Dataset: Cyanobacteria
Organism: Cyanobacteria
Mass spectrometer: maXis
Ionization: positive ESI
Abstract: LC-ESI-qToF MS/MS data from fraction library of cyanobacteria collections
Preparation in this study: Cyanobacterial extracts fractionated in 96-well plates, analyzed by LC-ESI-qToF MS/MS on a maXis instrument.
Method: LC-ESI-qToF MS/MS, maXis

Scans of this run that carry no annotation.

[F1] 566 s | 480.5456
144.9261 [4] | 145.8836 [4] | 197.9774 [5] | 230.9280 [5] | 232.1302 [5] | 271.3185 [5] | 341.2193 [5] | 345.9111 [3] | 346.8784 [4] | 350.2188 [4] | 353.1898 [4] | 362.8829 [5] | 405.2080 [4] | 410.1910 [6] | 416.1783 [4] | 419.1557 [6] | 441.2939 [4] | 442.3135 [6] | 456.7019 [4] | 465.3510 [5] | 477.7239 [5] | 480.5496 [100]

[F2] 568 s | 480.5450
168.0650 [5] | 185.1324 [6] | 207.0230 [7] | 208.0811 [6] | 228.2617 [7] | 243.1192 [5] | 249.9030 [5] | 254.2858 [6] | 331.2716 [5] | 353.1824 [5] | 359.1285 [6] | 366.0904 [7] | 393.1960 [6] | 402.3173 [5] | 441.3114 [7] | 441.4319 [6] | 464.5172 [5] | 473.5620 [7] | 478.3381 [6] | 480.5522 [100]

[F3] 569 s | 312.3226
158.9651 [66] | 186.2171 [63] | 198.8916 [76] | 207.1089 [64] | 218.8683 [71] | 255.1148 [73] | 274.8775 [76] | 283.1886 [88] | 307.1810 [63] | 310.3118 [100]

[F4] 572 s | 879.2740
116.0507 [5] | 172.1152 [14] | 226.9523 [6] | 270.0236 [5] | 286.0301 [7] | 288.0316 [7] | 471.1034 [100] | 472.1074 [23] | 473.1007 [70] | 474.1068 [21] | 475.1021 [9]

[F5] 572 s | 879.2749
116.0538 [6] | 172.1141 [14] | 226.9506 [5] | 268.0272 [5] | 471.1051 [100] | 472.1047 [22] | 473.1031 [72] | 474.1035 [20] | 475.1044 [7]

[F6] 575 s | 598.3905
190.9230 [9] | 200.9598 [11] | 226.9516 [13] | 286.9957 [8] | 298.1681 [8] | 315.2877 [8] | 322.0700 [10] | 327.8966 [9] | 353.2947 [13] | 362.9301 [8] | 432.1596 [8] | 435.2100 [10] | 478.8253 [7] | 522.2781 [10] | 525.2844 [9] | 537.3124 [9] | 557.2906 [9] | 558.5740 [11] | 562.3622 [9] | 576.5482 [12] | 587.4043 [10] | 594.6225 [10] | 595.3774 [54] | 595.4867 [8] | 595.9125 [7] | 596.3942 [30] | 596.6070 [10] | 598.3939 [100]

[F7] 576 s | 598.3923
188.1010 [8] | 226.9528 [8] | 232.1273 [9] | 249.1481 [7] | 254.1427 [10] | 255.2099 [8] | 270.2149 [9] | 276.1590 [7] | 288.9275 [8] | 289.1812 [7] | 311.2894 [9] | 336.2597 [9] | 362.9207 [7] | 365.9452 [9] | 421.2119 [7] | 463.3018 [13] | 488.9997 [7] | 511.2390 [7] | 560.9891 [8] | 566.9068 [7] | 587.4032 [12] | 587.9055 [7] | 588.3976 [9] | 594.4526 [7] | 595.3762 [68] | 595.9160 [23] | 596.3862 [24] | 598.3976 [100]

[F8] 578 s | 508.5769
155.0646 [7] | 184.0641 [5] | 216.9233 [6] | 243.1190 [5] | 243.2866 [6] | 243.9389 [5] | 256.3036 [6] | 257.3223 [6] | 340.8850 [6] | 363.2054 [6] | 415.3548 [5] | 421.8454 [6] | 437.2296 [4] | 438.2484 [5] | 468.1676 [6] | 471.1092 [7] | 476.1898 [6] | 483.2733 [6] | 492.5535 [11] | 505.3485 [6] | 506.2877 [6] | 506.5517 [4] | 508.5808 [100]

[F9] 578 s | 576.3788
173.0821 [15] | 220.1066 [8] | 223.2029 [9] | 226.9447 [8] | 304.1917 [7] | 314.8356 [8] | 320.8690 [8] | 336.2562 [10] | 342.3491 [8] | 371.8245 [7] | 407.1897 [8] | 407.7401 [10] | 413.7946 [8] | 437.8630 [8] | 439.2468 [8] | 443.3398 [8] | 451.5025 [9] | 461.4097 [7] | 504.2790 [10] | 528.7751 [9] | 535.3444 [8] | 565.3869 [9] | 565.9171 [9] | 573.3413 [15] | 573.4507 [10] | 573.8719 [8] | 574.4015 [10] | 576.3808 [100]

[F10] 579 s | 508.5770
121.0640 [6] | 128.9559 [5] | 144.0744 [5] | 155.0695 [4] | 215.1301 [4] | 237.9673 [4] | 243.9420 [5] | 244.1254 [4] | 254.2823 [4] | 256.3016 [4] | 257.2999 [5] | 270.3098 [4] | 281.9237 [4] | 301.1584 [4] | 306.8952 [4] | 318.7924 [5] | 327.2122 [6] | 361.1411 [4] | 379.2174 [4] | 421.2078 [7] | 438.2336 [4] | 441.2552 [5] | 441.3598 [4] | 465.2566 [5] | 471.0958 [10] | 505.3422 [3] | 506.4308 [4] | 508.5786 [100]

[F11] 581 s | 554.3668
133.0859 [8] | 144.0695 [7] | 148.0065 [10] | 171.0787 [8] | 210.1210 [9] | 232.1300 [9] | 254.1400 [8] | 306.8908 [8] | 352.8987 [13] | 377.2171 [8] | 417.2343 [10] | 424.2867 [8] | 434.9355 [8] | 450.2468 [7] | 492.5450 [7] | 493.5525 [15] | 505.7453 [7] | 542.9223 [7] | 543.3785 [10] | 543.8842 [8] | 544.3840 [8] | 550.5355 [7] | 551.3528 [34] | 551.4944 [8] | 551.6317 [7] | 552.3599 [34] | 552.7044 [8] | 554.3734 [100]

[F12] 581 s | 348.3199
137.1062 [75] | 279.0901 [96] | 282.9101 [64] | 293.1679 [66] | 314.7292 [82] | 318.2699 [68] | 346.0891 [100] | 348.3247 [96]

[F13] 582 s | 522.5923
181.0627 [2] | 184.8828 [2] | 227.2017 [2] | 252.8812 [2] | 264.2608 [2] | 270.3114 [3] | 283.2650 [2] | 295.1374 [2] | 297.8412 [2] | 303.8026 [2] | 324.2233 [3] | 330.9303 [2] | 331.1367 [3] | 331.2309 [2] | 381.2854 [2] | 384.8965 [2] | 411.1823 [3] | 425.7041 [2] | 445.4998 [2] | 453.1653 [2] | 464.5412 [2] | 474.3147 [2] | 519.1573 [2] | 519.2630 [2] | 520.3389 [2] | 520.5804 [5] | 520.9501 [3] | 522.5967 [100]

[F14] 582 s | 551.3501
135.0793 [23] | 177.1130 [25] | 230.1360 [22] | 257.1080 [26] | 267.1188 [21] | 267.2652 [18] | 298.1642 [18] | 344.9939 [19] | 345.2157 [23] | 414.9526 [18] | 416.8643 [18] | 417.2911 [18] | 417.7262 [19] | 427.2577 [23] | 454.2802 [17] | 481.2402 [18] | 491.3476 [21] | 492.5925 [18] | 515.4274 [19] | 516.8607 [24] | 540.8558 [22] | 543.3699 [26] | 543.9150 [22] | 544.3746 [21] | 548.6458 [24] | 549.3159 [18] | 549.8351 [19] | 551.3503 [100]

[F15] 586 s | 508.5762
124.0850 [4] | 171.0634 [4] | 210.1243 [4] | 211.1208 [4] | 220.9372 [4] | 221.1402 [6] | 228.2324 [5] | 232.0881 [4] | 256.3019 [6] | 257.3097 [4] | 260.1364 [4] | 288.9244 [4] | 291.2158 [4] | 358.1221 [4] | 371.1686 [4] | 373.2128 [5] | 374.2116 [4] | 380.2883 [4] | 394.1598 [6] | 404.7920 [4] | 441.3101 [4] | 471.1194 [5] | 473.2631 [4] | 475.3095 [4] | 492.5451 [4] | 499.3601 [7] | 501.5256 [4] | 508.5804 [100]

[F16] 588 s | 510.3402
116.0540 [5] | 142.9418 [5] | 172.1138 [4] | 210.1125 [5] | 215.0921 [5] | 238.8983 [4] | 273.8025 [7] | 282.3148 [5] | 306.8868 [6] | 307.8995 [5] | 340.3558 [4] | 363.7781 [5] | 365.2144 [5] | 366.0555 [4] | 374.2072 [6] | 413.1913 [5] | 425.1790 [6] | 445.4037 [5] | 492.5134 [4] | 500.8654 [6] | 501.3199 [5] | 507.3336 [14] | 507.3806 [4] | 507.8008 [5] | 507.8738 [7] | 508.3294 [9] | 508.5806 [100] | 510.3463 [49]

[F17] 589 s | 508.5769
158.9649 [8] | 164.0716 [4] | 166.0942 [5] | 177.1106 [5] | 216.9204 [6] | 226.9453 [5] | 226.9921 [6] | 231.1186 [5] | 256.3016 [5] | 257.3031 [6] | 258.3129 [6] | 270.3164 [5] | 276.1557 [4] | 293.2091 [6] | 306.8925 [6] | 318.1637 [6] | 373.2032 [5] | 373.7147 [5] | 453.8024 [5] | 458.1705 [5] | 459.2831 [6] | 461.7089 [5] | 466.2316 [6] | 476.2982 [6] | 499.3523 [5] | 499.8551 [6] | 505.3342 [8] | 508.5816 [100]

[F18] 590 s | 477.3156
135.1052 [6] | 153.0553 [13] | 172.1165 [6] | 175.1165 [8] | 177.1111 [10] | 242.2911 [7] | 270.3131 [13] | 280.8955 [7] | 281.1690 [8] | 295.1173 [9] | 327.2086 [7] | 337.1655 [7] | 365.1956 [7] | 405.8815 [9] | 408.9989 [8] | 437.1885 [7] | 441.2427 [7] | 446.2780 [7] | 452.9795 [6] | 460.2859 [7] | 460.4952 [10] | 475.0915 [6] | 475.2975 [21] | 475.4126 [7] | 477.3177 [100]

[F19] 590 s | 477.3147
119.9845 [5] | 153.0543 [8] | 166.0915 [5] | 177.1157 [6] | 188.1008 [6] | 221.1765 [4] | 228.9963 [4] | 242.2802 [4] | 256.3036 [5] | 261.2155 [4] | 275.2071 [4] | 281.2455 [5] | 294.9324 [5] | 303.1370 [4] | 309.0249 [5] | 321.9911 [5] | 346.1187 [4] | 353.3541 [4] | 365.1890 [5] | 442.7821 [4] | 461.2980 [4] | 473.3358 [4] | 474.3105 [5] | 474.3571 [6] | 475.1031 [7] | 475.3103 [4] | 475.4096 [4] | 477.3187 [100]

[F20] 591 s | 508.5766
128.9490 [5] | 156.9911 [5] | 165.0927 [6] | 177.1131 [9] | 210.1210 [6] | 226.9499 [7] | 241.0533 [4] | 254.1409 [6] | 282.3112 [4] | 288.9340 [5] | 306.8891 [6] | 308.9094 [5] | 373.2206 [7] | 373.7144 [5] | 391.1850 [5] | 410.1464 [5] | 429.1400 [5] | 439.1493 [5] | 460.2214 [6] | 471.0955 [6] | 477.5191 [5] | 485.7347 [6] | 492.5418 [5] | 499.3544 [6] | 505.5350 [7] | 506.3343 [5] | 506.6006 [6] | 508.5806 [100]

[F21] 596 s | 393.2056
117.9895 [7] | 127.1138 [7] | 135.0054 [7] | 149.0181 [7] | 171.0645 [6] | 173.1075 [6] | 184.8830 [5] | 196.0220 [5] | 226.9470 [7] | 255.9002 [7] | 257.0796 [6] | 260.8620 [8] | 280.8387 [7] | 293.1648 [6] | 295.1890 [6] | 309.1650 [5] | 328.8197 [8] | 329.2565 [6] | 335.1147 [8] | 391.1460 [6] | 391.1761 [7] | 393.2079 [100]

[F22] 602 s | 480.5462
144.9953 [2] | 197.9785 [3] | 201.0412 [2] | 209.0416 [2] | 254.2850 [3] | 256.2994 [2] | 265.9683 [2] | 274.1446 [2] | 291.1911 [2] | 311.3449 [2] | 343.8855 [2] | 366.8511 [2] | 376.2923 [2] | 385.7830 [2] | 417.1444 [2] | 434.7690 [2] | 439.1617 [2] | 441.3089 [3] | 441.7603 [2] | 443.3848 [2] | 444.2402 [2] | 464.5347 [2] | 466.2177 [2] | 466.5057 [3] | 477.3214 [6] | 478.3163 [3] | 478.3713 [2] | 480.5499 [100]

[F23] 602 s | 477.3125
116.0559 [37] | 174.1246 [26] | 177.0973 [26] | 185.8856 [30] | 203.1830 [30] | 207.1970 [39] | 242.2840 [33] | 249.0597 [32] | 254.2913 [35] | 256.3045 [28] | 270.3223 [34] | 306.1344 [49] | 308.7901 [30] | 364.2560 [30] | 419.2596 [32] | 439.3625 [27] | 441.3170 [28] | 444.3241 [28] | 458.3101 [30] | 463.4158 [37] | 474.1106 [32] | 474.3521 [72] | 475.0905 [28] | 475.2373 [28] | 475.3161 [52] | 475.3568 [100] | 475.8123 [35] | 477.3147 [93]

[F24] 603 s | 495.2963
125.1043 [3] | 157.0819 [2] | 158.9604 [4] | 226.9506 [13] | 256.2978 [3] | 261.1347 [3] | 271.8985 [2] | 292.2277 [2] | 294.9422 [2] | 361.8932 [2] | 362.1886 [2] | 362.9258 [4] | 363.1892 [3] | 411.9171 [2] | 413.2664 [3] | 415.2684 [3] | 421.3538 [2] | 428.2780 [3] | 429.1666 [3] | 463.2700 [3] | 463.7756 [3] | 485.8480 [3] | 490.8090 [2] | 492.5502 [6] | 493.3175 [4] | 493.3785 [3] | 493.5572 [3] | 495.2982 [100]

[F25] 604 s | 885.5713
132.9916 [4] | 159.0021 [4] | 193.1593 [5] | 201.9536 [5] | 226.9507 [8] | 270.9967 [5] | 276.9527 [5] | 299.9122 [4] | 391.3183 [5] | 393.3050 [4] | 413.2654 [38] | 414.2685 [7] | 415.2766 [4] | 430.9082 [4] | 447.8982 [5] | 476.9792 [5] | 481.1523 [5] | 494.5601 [8] | 495.2996 [100] | 495.5616 [6] | 496.3014 [36] | 497.3040 [12] | 513.3008 [7] | 620.9132 [4] | 684.7950 [4] | 815.4941 [5] | 883.6421 [6] | 885.5781 [16]

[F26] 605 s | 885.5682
155.9826 [10] | 214.0539 [10] | 226.9509 [21] | 227.9491 [10] | 243.9446 [10] | 270.9726 [16] | 301.9008 [13] | 362.9429 [20] | 406.9639 [8] | 413.2649 [36] | 430.9126 [14] | 453.3937 [9] | 461.0410 [10] | 492.5788 [10] | 494.5654 [16] | 495.2958 [100] | 495.5798 [14] | 496.3000 [50] | 496.5401 [9] | 497.3045 [12] | 497.3906 [11] | 499.3602 [9] | 513.2739 [9] | 522.5845 [9] | 566.8758 [9] | 570.8455 [9] | 853.7680 [10] | 881.6024 [11]

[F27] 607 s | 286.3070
117.9634 [6] | 172.0953 [5] | 201.0440 [6] | 201.9056 [5] | 208.9770 [6] | 273.1537 [5] | 282.9634 [6] | 283.8043 [5] | 284.2927 [100] | 286.3096 [58]

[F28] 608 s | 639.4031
129.9840 [8] | 158.0253 [8] | 162.0562 [8] | 226.9503 [17] | 237.9396 [10] | 255.2448 [19] | 265.9688 [9] | 268.1545 [8] | 270.1691 [7] | 271.0817 [14] | 271.1216 [11] | 280.1620 [9] | 283.2584 [9] | 284.9628 [8] | 301.2171 [7] | 358.2535 [8] | 371.1643 [9] | 422.8800 [10] | 436.9346 [8] | 553.2899 [14] | 570.3094 [8] | 576.9112 [8] | 577.7911 [8] | 636.4589 [14] | 637.2987 [16] | 637.3928 [8] | 637.6022 [7] | 639.4069 [100]

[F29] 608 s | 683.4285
148.9209 [9] | 177.1158 [13] | 206.1588 [10] | 210.0952 [9] | 210.1212 [9] | 225.0442 [9] | 226.9560 [12] | 244.9158 [9] | 292.0821 [9] | 311.2952 [24] | 323.2675 [10] | 362.9322 [10] | 424.4530 [9] | 455.3163 [9] | 481.1927 [11] | 525.5670 [9] | 560.8951 [10] | 614.3511 [10] | 648.4294 [9] | 650.9456 [9] | 654.3878 [11] | 667.4964 [9] | 667.5323 [9] | 680.4598 [9] | 680.8701 [11] | 681.3713 [10] | 681.5808 [9] | 683.4349 [100]

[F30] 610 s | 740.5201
129.9854 [8] | 158.9650 [14] | 200.9429 [7] | 226.9541 [14] | 265.9658 [9] | 295.1687 [7] | 297.2479 [7] | 301.1828 [7] | 325.2317 [7] | 325.2711 [9] | 362.9234 [11] | 383.1991 [7] | 430.9047 [14] | 439.2552 [8] | 452.9289 [7] | 469.9196 [10] | 498.9020 [7] | 505.8401 [9] | 538.9146 [7] | 541.8756 [7] | 564.4920 [48] | 565.4963 [15] | 566.4933 [12] | 622.8408 [7] | 737.4411 [9] | 737.4874 [13] | 738.4864 [12] | 740.5292 [100]

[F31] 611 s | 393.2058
120.0022 [8] | 149.0241 [10] | 202.8149 [7] | 226.9562 [9] | 231.0824 [7] | 326.2123 [7] | 327.2303 [7] | 329.2440 [8] | 331.1374 [8] | 333.0269 [7] | 337.2460 [8] | 357.1433 [8] | 366.1282 [8] | 390.2537 [5] | 390.3673 [9] | 391.1872 [16] | 391.2779 [18] | 393.2103 [100]

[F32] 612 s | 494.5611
154.9727 [3] | 226.9501 [19] | 242.2837 [6] | 270.3328 [4] | 273.7990 [3] | 294.9422 [4] | 301.0860 [3] | 335.1617 [3] | 358.1477 [4] | 362.9281 [3] | 365.2788 [3] | 381.7870 [3] | 397.1668 [3] | 408.2018 [3] | 408.9138 [3] | 427.1755 [3] | 427.2822 [5] | 430.2827 [3] | 455.3267 [3] | 457.3226 [3] | 463.2931 [4] | 487.7921 [3] | 491.2418 [3] | 491.2862 [4] | 492.3068 [5] | 492.4821 [3] | 492.5462 [4] | 494.5650 [100]

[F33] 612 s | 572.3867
147.1144 [7] | 188.9862 [6] | 200.9088 [8] | 202.1188 [22] | 221.1141 [7] | 226.9593 [7] | 228.9330 [8] | 230.1155 [6] | 243.9355 [7] | 249.1353 [6] | 288.1210 [7] | 301.1719 [8] | 317.1701 [8] | 377.2352 [7] | 400.2444 [15] | 401.2422 [11] | 428.3280 [6] | 438.1415 [6] | 460.2630 [8] | 460.2982 [7] | 462.2687 [6] | 508.5959 [6] | 512.3666 [10] | 517.2862 [6] | 569.3101 [29] | 569.4299 [7] | 570.3179 [16] | 572.3907 [100]

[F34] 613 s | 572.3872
146.0997 [6] | 163.9921 [6] | 177.1184 [6] | 193.1202 [7] | 195.1198 [7] | 202.1238 [10] | 216.9231 [7] | 220.1708 [9] | 248.1260 [17] | 249.1317 [11] | 269.2107 [7] | 288.1145 [6] | 300.9677 [6] | 314.8452 [7] | 315.9373 [6] | 317.1656 [6] | 348.1411 [11] | 400.2427 [27] | 401.2784 [9] | 436.2265 [7] | 437.1748 [7] | 460.2654 [14] | 460.3059 [7] | 512.3741 [7] | 558.5649 [6] | 569.3062 [30] | 570.3096 [14] | 572.3886 [100]

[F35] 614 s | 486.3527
136.1173 [8] | 145.9604 [7] | 162.1216 [9] | 217.0517 [9] | 227.2523 [6] | 262.1004 [8] | 279.0797 [7] | 280.8913 [8] | 295.9512 [8] | 303.0879 [6] | 329.2304 [6] | 346.0403 [7] | 418.9468 [7] | 421.0473 [6] | 427.2643 [6] | 453.2832 [9] | 483.2786 [14] | 483.5260 [5] | 484.3719 [5] | 484.5677 [6] | 486.3503 [100]

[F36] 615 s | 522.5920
177.1127 [2] | 177.1312 [2] | 184.8930 [2] | 204.9541 [2] | 233.1191 [2] | 271.3130 [2] | 310.1798 [2] | 315.1595 [2] | 319.8690 [2] | 331.2231 [2] | 350.7021 [2] | 371.1594 [2] | 377.1494 [2] | 413.2590 [2] | 428.8505 [2] | 444.0091 [2] | 452.3810 [2] | 456.8217 [2] | 475.3069 [2] | 480.7811 [2] | 482.3708 [2] | 485.7863 [2] | 504.3130 [3] | 519.3239 [2] | 519.8003 [2] | 520.3286 [2] | 520.5839 [7] | 522.5941 [100]

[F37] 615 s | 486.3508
137.1316 [6] | 150.0203 [8] | 153.0878 [7] | 158.0974 [7] | 184.8879 [7] | 200.9592 [6] | 262.1036 [9] | 265.9616 [8] | 275.1999 [10] | 351.1976 [7] | 374.2222 [16] | 441.3082 [6] | 463.2440 [6] | 482.9392 [6] | 483.2524 [6] | 483.2932 [6] | 483.5354 [15] | 484.3055 [6] | 484.3530 [7] | 484.4449 [8] | 484.7823 [7] | 486.3536 [100]

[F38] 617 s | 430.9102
94.0630 [6] | 109.0677 [7] | 127.1474 [7] | 150.1279 [9] | 157.9877 [5] | 158.9637 [11] | 226.0543 [7] | 226.9518 [100] | 226.9928 [12] | 249.2548 [7] | 251.2162 [7] | 265.9720 [5] | 311.3002 [7] | 312.2907 [5] | 345.8930 [8] | 362.9323 [5] | 373.0991 [5] | 386.9689 [5] | 427.2950 [7] | 428.2852 [15] | 428.3698 [5] | 429.1697 [5] | 429.3152 [14] | 429.3875 [9]

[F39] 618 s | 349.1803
129.9930 [6] | 158.9823 [5] | 225.8928 [7] | 226.9529 [6] | 280.9153 [5] | 282.8365 [6] | 331.1369 [6] | 347.1255 [6] | 347.2531 [5] | 347.2898 [5] | 349.1818 [100]

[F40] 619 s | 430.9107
90.9789 [6] | 113.9367 [5] | 157.9850 [6] | 158.0175 [5] | 158.9647 [27] | 159.0249 [5] | 159.9649 [7] | 183.0929 [7] | 205.1196 [5] | 218.1558 [7] | 226.9504 [100] | 252.8794 [5] | 275.1573 [8] | 283.1744 [5] | 297.1065 [6] | 303.1090 [7] | 311.2942 [13] | 320.8615 [6] | 349.1948 [8] | 362.9241 [6] | 373.2333 [5] | 392.2798 [5] | 415.2469 [14] | 428.2296 [7] | 428.2825 [13] | 429.1672 [6] | 429.3128 [22] | 429.4077 [5]

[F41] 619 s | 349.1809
117.0896 [7] | 213.1755 [6] | 307.0894 [9] | 346.2481 [6] | 347.1338 [10] | 347.3488 [8] | 349.1829 [100]

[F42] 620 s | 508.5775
90.9828 [3] | 149.9596 [3] | 153.0782 [3] | 158.9597 [3] | 218.9149 [3] | 224.0836 [3] | 226.9545 [3] | 264.2802 [4] | 269.3026 [3] | 286.3214 [3] | 306.8873 [5] | 314.2032 [3] | 333.7204 [3] | 369.9647 [4] | 372.1884 [3] | 421.2155 [6] | 437.2306 [5] | 437.2628 [5] | 438.2331 [5] | 450.2129 [3] | 471.1256 [3] | 505.3083 [3] | 505.3459 [3] | 505.5204 [4] | 506.5606 [7] | 506.8142 [3] | 507.0424 [3] | 508.5804 [100]

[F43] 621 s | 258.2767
132.9894 [29] | 187.0650 [33] | 197.0989 [28] | 219.1535 [23] | 228.1567 [38] | 256.1884 [34] | 256.2662 [31] | 256.2999 [62] | 258.2791 [100]

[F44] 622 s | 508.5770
128.1435 [3] | 184.8856 [3] | 226.9515 [3] | 235.0471 [3] | 249.8175 [3] | 251.1625 [3] | 252.8781 [3] | 254.2783 [5] | 268.2973 [3] | 268.3154 [4] | 270.3154 [4] | 270.9873 [3] | 282.3223 [5] | 306.8867 [3] | 311.0328 [3] | 327.1974 [3] | 337.9842 [3] | 338.3868 [3] | 392.2052 [3] | 471.1007 [3] | 475.2906 [3] | 477.8409 [4] | 482.3238 [3] | 492.7959 [3] | 493.3792 [3] | 505.3055 [3] | 506.5728 [9] | 508.5796 [100]

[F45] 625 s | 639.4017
96.0968 [9] | 150.1274 [14] | 173.1311 [8] | 226.9540 [22] | 269.1463 [9] | 270.1463 [9] | 271.7844 [8] | 273.2694 [8] | 283.2630 [12] | 284.2627 [9] | 312.3086 [9] | 336.9609 [11] | 369.2077 [9] | 381.2821 [10] | 397.2233 [11] | 408.8380 [10] | 429.0827 [9] | 430.9090 [9] | 439.1466 [9] | 469.2059 [8] | 498.9034 [9] | 505.9698 [9] | 569.3145 [9] | 570.3199 [8] | 596.8231 [9] | 607.8865 [10] | 625.4261 [9] | 639.4069 [100]

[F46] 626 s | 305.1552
159.0430 [5] | 184.9781 [6] | 206.9773 [7] | 261.1294 [4] | 261.8729 [6] | 303.0403 [4] | 303.1067 [5] | 303.1448 [6] | 303.1895 [6] | 303.2765 [5] | 305.1581 [100]

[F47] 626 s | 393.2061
158.9590 [5] | 182.9266 [6] | 226.9565 [5] | 238.9050 [7] | 280.1626 [6] | 305.1370 [6] | 311.9962 [5] | 314.9279 [7] | 329.1669 [6] | 349.2592 [5] | 351.2482 [6] | 390.1830 [5] | 391.1855 [5] | 391.6941 [7] | 393.2097 [100]

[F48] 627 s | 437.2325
123.0784 [8] | 184.8832 [6] | 197.9750 [6] | 232.9852 [7] | 252.8720 [6] | 265.0840 [8] | 285.1212 [8] | 311.1249 [7] | 313.1714 [8] | 315.1681 [6] | 349.1923 [6] | 362.3303 [6] | 362.3568 [7] | 367.2071 [10] | 371.1613 [10] | 381.1351 [7] | 389.1615 [6] | 403.7478 [6] | 422.2303 [6] | 431.9576 [7] | 434.2946 [11] | 435.2190 [4] | 437.2351 [100]

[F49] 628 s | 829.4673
187.0518 [9] | 218.9214 [9] | 226.9522 [27] | 288.9312 [8] | 347.2259 [19] | 353.2875 [10] | 362.9298 [9] | 369.2004 [11] | 410.1956 [9] | 414.2688 [10] | 428.2837 [12] | 430.9196 [14] | 431.2874 [9] | 475.9427 [11] | 494.5639 [100] | 495.5719 [25] | 498.9172 [9] | 556.8589 [11] | 566.8696 [10] | 592.8203 [9] | 603.4517 [17] | 604.4567 [11] | 604.8535 [11] | 605.4606 [9] | 624.8674 [9] | 692.8347 [11] | 764.5699 [9] | 829.4642 [27]

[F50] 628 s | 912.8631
158.9662 [6] | 181.0471 [4] | 226.9543 [7] | 262.9108 [5] | 310.9036 [5] | 362.9231 [8] | 432.2841 [4] | 466.2020 [5] | 494.5627 [100] | 495.5693 [37] | 495.8546 [4] | 496.5757 [14] | 511.5630 [4] | 523.2342 [4] | 704.8953 [4] | 770.8730 [5] | 851.4695 [4] | 890.7113 [5] | 909.5338 [6] | 909.5920 [6] | 910.6167 [7]

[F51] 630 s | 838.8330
158.9646 [20] | 165.0159 [8] | 226.9497 [100] | 226.9887 [9] | 289.1402 [8] | 294.9390 [11] | 297.0002 [9] | 297.1103 [10] | 362.9150 [22] | 419.3140 [10] | 430.9143 [10] | 441.2936 [8] | 466.8026 [10] | 494.5599 [20] | 495.5698 [19] | 510.9053 [8] | 537.4960 [9] | 566.8862 [32] | 633.3739 [10] | 634.8846 [15] | 669.4972 [8] | 702.8580 [23] | 703.1560 [11] | 770.9151 [8] | 771.4786 [11] | 772.5027 [9] | 809.0456 [9] | 836.7456 [9]
